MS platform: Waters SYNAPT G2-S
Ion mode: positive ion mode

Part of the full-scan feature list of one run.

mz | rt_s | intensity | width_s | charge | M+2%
156.081 | 774 | 4.3e2 | 117 | - | -
343.172 | 774 | 4.1e2 | 104 | - | -
634.983 | 774 | 3.6e2 | 25 | - | -
615.346 | 774 | 3.3e2 | 20 | - | -
204.125 | 774 | 2.3e2 | 15 | - | -
445.165 | 774 | 2.1e2 | 20 | - | -
243.121 | 778 | 1.0e3 | 238 | - | -
605.297 | 778 | 7.5e2 | 23 | - | -
218.109 | 778 | 7.2e2 | 33 | - | -
580.672 | 778 | 6.9e2 | 16 | 3 | -
571.319 | 778 | 6.8e2 | 16 | - | -
565.993 | 778 | 6.2e2 | 23 | 3 | -
164.119 | 778 | 6.0e2 | 73 | - | -
595.347 | 778 | 5.2e2 | 25 | - | -
787.586 | 778 | 5.1e2 | 33 | - | -
285.131 | 778 | 4.8e2 | 137 | - | -
549.669 | 778 | 4.4e2 | 20 | - | -
151.087 | 778 | 4.3e2 | 180 | - | -
333.333 | 778 | 3.5e2 | 20 | - | -
601.275 | 778 | 2.0e2 | 25 | - | -
585.633 | 782 | 6.8e2 | 20 | - | -
760.218 | 782 | 6.7e2 | 37 | 1 | -
590.958 | 782 | 6.2e2 | 15 | - | -
599.974 | 782 | 5.4e2 | 28 | - | -
610.626 | 782 | 4.9e2 | 23 | - | -
139.087 | 782 | 4.8e2 | 73 | - | -
161.108 | 782 | 4.0e2 | 112 | - | -
830.414 | 786 | 1.0e3 | 20 | - | -
536.648 | 786 | 9.6e2 | 13 | 3 | -
551.322 | 786 | 7.6e2 | 36 | - | -
575.950 | 786 | 6.2e2 | 20 | 3 | -
245.137 | 786 | 5.2e2 | 48 | - | -
139.915 | 786 | 5.0e2 | 65 | - | -
771.460 | 786 | 4.9e2 | 20 | - | -
727.432 | 786 | 4.7e2 | 17 | - | -
102.129 | 791 | 3.3e3 | 17 | - | -
232.897 | 791 | 2.3e3 | 37 | - | -
756.386 | 791 | 1.9e3 | 17 | - | -
786.384 | 791 | 1.4e3 | 17 | - | -
734.376 | 791 | 1.3e3 | 20 | 2 | -
720.349 | 791 | 1.3e3 | 25 | - | -
764.878 | 791 | 1.1e3 | 12 | - | -
808.403 | 791 | 9.8e2 | 17 | 2 | -
778.399 | 791 | 9.6e2 | 20 | 2 | -
452.833 | 791 | 8.5e2 | 21 | - | -
112.896 | 791 | 8.0e2 | 165 | - | -
259.916 | 791 | 7.6e2 | 33 | - | -
250.868 | 791 | 7.5e2 | 61 | - | -
749.440 | 791 | 6.5e2 | 20 | - | -
377.120 | 791 | 6.4e2 | 56 | - | -
672.766 | 791 | 6.3e2 | 37 | - | -
581.273 | 791 | 6.3e2 | 28 | - | -
822.427 | 791 | 6.1e2 | 17 | - | -
260.898 | 791 | 6.0e2 | 20 | - | -
713.407 | 791 | 5.4e2 | 17 | - | -
114.894 | 791 | 5.3e2 | 84 | - | -
395.889 | 791 | 4.3e2 | 25 | - | -
808.741 | 791 | 4.3e2 | 28 | - | -
275.890 | 791 | 4.3e2 | 65 | - | -
527.296 | 791 | 4.2e2 | 20 | - | -
268.850 | 791 | 4.1e2 | 25 | - | -
585.300 | 791 | 3.9e2 | 33 | - | -
735.422 | 791 | 3.5e2 | 33 | - | -
122.925 | 794 | 3.7e3 | 13 | - | -
128.144 | 794 | 3.4e3 | 17 | - | -
483.178 | 794 | 3.1e3 | 13 | - | -
144.983 | 794 | 2.4e3 | 164 | - | -
105.954 | 794 | 1.8e3 | 116 | - | -
213.111 | 794 | 1.6e3 | 237 | - | -
368.872 | 794 | 1.5e3 | 25 | - | -
148.088 | 794 | 1.5e3 | 129 | - | -
216.923 | 794 | 1.5e3 | 33 | - | -
165.114 | 794 | 1.5e3 | 20 | - | -
410.851 | 794 | 1.4e3 | 13 | - | -
742.357 | 794 | 1.4e3 | 21 | - | -
478.836 | 794 | 1.4e3 | 21 | - | -
234.894 | 794 | 1.2e3 | 28 | - | -
504.847 | 794 | 1.1e3 | 17 | - | -
248.871 | 794 | 1.1e3 | 45 | - | -
100.113 | 794 | 1.1e3 | 17 | - | -
326.886 | 794 | 1.0e3 | 17 | - | -
647.364 | 794 | 1.0e3 | 13 | - | -
595.354 | 794 | 9.9e2 | 17 | - | -
146.981 | 794 | 9.8e2 | 164 | - | -
683.406 | 794 | 9.2e2 | 28 | 2 | -
572.832 | 794 | 8.5e2 | 17 | - | -
384.845 | 794 | 8.2e2 | 17 | - | -
661.392 | 794 | 8.0e2 | 17 | - | -
712.863 | 794 | 7.4e2 | 25 | - | -
588.807 | 794 | 7.3e2 | 17 | - | -
370.869 | 794 | 6.9e2 | 17 | - | -
421.231 | 794 | 5.9e2 | 101 | - | -
354.895 | 794 | 4.7e2 | 25 | - | -
726.780 | 794 | 4.2e2 | 25 | - | -
194.118 | 799 | 3.6e3 | 20 | 1 | -
163.098 | 799 | 9.8e2 | 141 | - | -
290.075 | 799 | 9.7e2 | 35 | - | -
189.114 | 799 | 6.6e2 | 116 | - | -
441.262 | 799 | 5.9e2 | 20 | - | -
371.164 | 799 | 4.9e2 | 37 | - | -
247.167 | 803 | 2.1e3 | 12 | - | -
122.965 | 806 | 2.4e3 | 16 | - | -
130.959 | 806 | 2.3e3 | 16 | - | -
109.970 | 806 | 2.2e3 | 16 | - | -
138.972 | 806 | 1.9e3 | 12 | - | -
133.064 | 806 | 1.4e3 | 15 | - | -
240.882 | 806 | 7.1e2 | 16 | - | -
154.968 | 806 | 5.9e2 | 16 | - | -
186.901 | 806 | 4.6e2 | 20 | - | -
156.890 | 811 | 2.3e3 | 16 | - | -
108.962 | 811 | 2.3e3 | 20 | - | -
184.885 | 811 | 2.2e3 | 16 | - | -
241.884 | 811 | 1.6e3 | 13 | - | -
197.917 | 811 | 1.5e3 | 16 | - | -
105.963 | 811 | 1.2e3 | 24 | - | -
258.863 | 811 | 3.3e2 | 28 | - | -
127.981 | 811 | 2.8e2 | 24 | - | -
213.889 | 814 | 1.0e3 | 28 | - | -
115.980 | 814 | 5.2e2 | 24 | - | -
109.961 | 814 | 3.5e2 | 36 | - | -
246.861 | 814 | 3.5e2 | 39 | - | -
230.890 | 819 | 1.2e3 | 44 | - | -
111.969 | 819 | 1.2e3 | 44 | - | -
100.933 | 819 | 4.4e2 | 28 | - | -
220.113 | 819 | 3.6e2 | 52 | - | -
129.955 | 819 | 2.1e2 | 44 | - | -
138.961 | 822 | 5.5e2 | 31 | - | -
139.964 | 822 | 4.7e2 | 24 | - | -
160.965 | 822 | 4.0e2 | 28 | - | -
112.978 | 822 | 3.1e2 | 39 | - | -
146.953 | 822 | 2.5e2 | 28 | - | -
154.990 | 822 | 2.5e2 | 28 | - | -
137.947 | 822 | 2.5e2 | 36 | - | -
202.895 | 822 | 2.4e2 | 41 | - | -
240.878 | 822 | 1.9e2 | 32 | - | -
196.913 | 827 | 1.6e3 | 47 | - | -
219.898 | 827 | 7.6e2 | 44 | - | -
140.989 | 827 | 4.2e2 | 24 | - | -
238.934 | 827 | 3.8e2 | 23 | - | -
162.938 | 827 | 3.7e2 | 36 | - | -
347.818 | 827 | 3.5e2 | 24 | - | -
210.947 | 827 | 3.3e2 | 39 | - | -
220.930 | 827 | 2.7e2 | 24 | - | -
414.265 | 827 | 2.6e2 | 49 | - | -
260.888 | 827 | 2.5e2 | 47 | - | -
254.862 | 827 | 1.8e2 | 28 | - | -
142.967 | 830 | 2.7e3 | 41 | - | -
114.972 | 830 | 2.6e3 | 51 | - | -
172.977 | 830 | 1.8e3 | 44 | - | -
135.992 | 830 | 1.1e3 | 36 | - | -
192.921 | 830 | 9.7e2 | 28 | - | -
303.884 | 830 | 8.5e2 | 36 | - | -
192.931 | 830 | 8.4e2 | 32 | - | -
217.859 | 830 | 6.2e2 | 36 | - | -
392.812 | 830 | 5.3e2 | 28 | - | -
149.956 | 830 | 4.7e2 | 28 | - | -
189.945 | 830 | 4.0e2 | 28 | - | -
295.837 | 830 | 3.8e2 | 44 | - | -
248.902 | 830 | 3.4e2 | 31 | - | -
205.416 | 830 | 3.3e2 | 20 | - | -
339.835 | 830 | 2.9e2 | 47 | - | -
151.944 | 830 | 2.7e2 | 15 | - | -
156.967 | 830 | 2.5e2 | 39 | - | -
173.871 | 830 | 2.5e2 | 28 | - | -
408.789 | 830 | 2.4e2 | 32 | - | -
158.962 | 834 | 2.9e3 | 52 | - | -
262.857 | 834 | 1.7e3 | 43 | - | -
411.756 | 834 | 1.0e3 | 39 | - | -
258.887 | 834 | 7.6e2 | 32 | - | -
145.931 | 834 | 5.6e2 | 47 | - | -
196.411 | 834 | 5.5e2 | 20 | - | -
251.898 | 834 | 5.0e2 | 20 | - | -
311.835 | 834 | 4.6e2 | 23 | - | -
280.868 | 834 | 4.4e2 | 44 | - | -
187.405 | 834 | 3.8e2 | 20 | - | -
171.419 | 834 | 3.5e2 | 15 | - | -
228.893 | 834 | 3.5e2 | 28 | - | -
234.941 | 834 | 3.4e2 | 20 | - | -
408.853 | 834 | 3.3e2 | 47 | - | -
278.342 | 834 | 3.1e2 | 28 | - | -
339.829 | 834 | 2.9e2 | 32 | - | -
231.961 | 834 | 2.8e2 | 36 | - | -
169.915 | 834 | 2.8e2 | 60 | - | -
129.982 | 834 | 2.7e2 | 44 | - | -
440.825 | 834 | 2.6e2 | 39 | - | -
194.938 | 834 | 2.6e2 | 43 | - | -
383.212 | 834 | 2.4e2 | 39 | - | -
157.898 | 834 | 2.4e2 | 20 | - | -
189.431 | 834 | 2.0e2 | 24 | - | -
233.914 | 834 | 1.9e2 | 31 | - | -
336.863 | 834 | 1.9e2 | 36 | - | -
124.957 | 839 | 1.2e3 | 59 | - | -
234.863 | 839 | 1.2e3 | 44 | - | -
188.938 | 839 | 1.0e3 | 63 | - | -
177.902 | 839 | 6.4e2 | 36 | - | -
210.408 | 839 | 6.3e2 | 28 | - | -
185.928 | 839 | 5.8e2 | 47 | - | -
131.963 | 839 | 5.4e2 | 23 | - | -
412.762 | 839 | 4.8e2 | 36 | - | -
227.949 | 839 | 3.8e2 | 36 | - | -
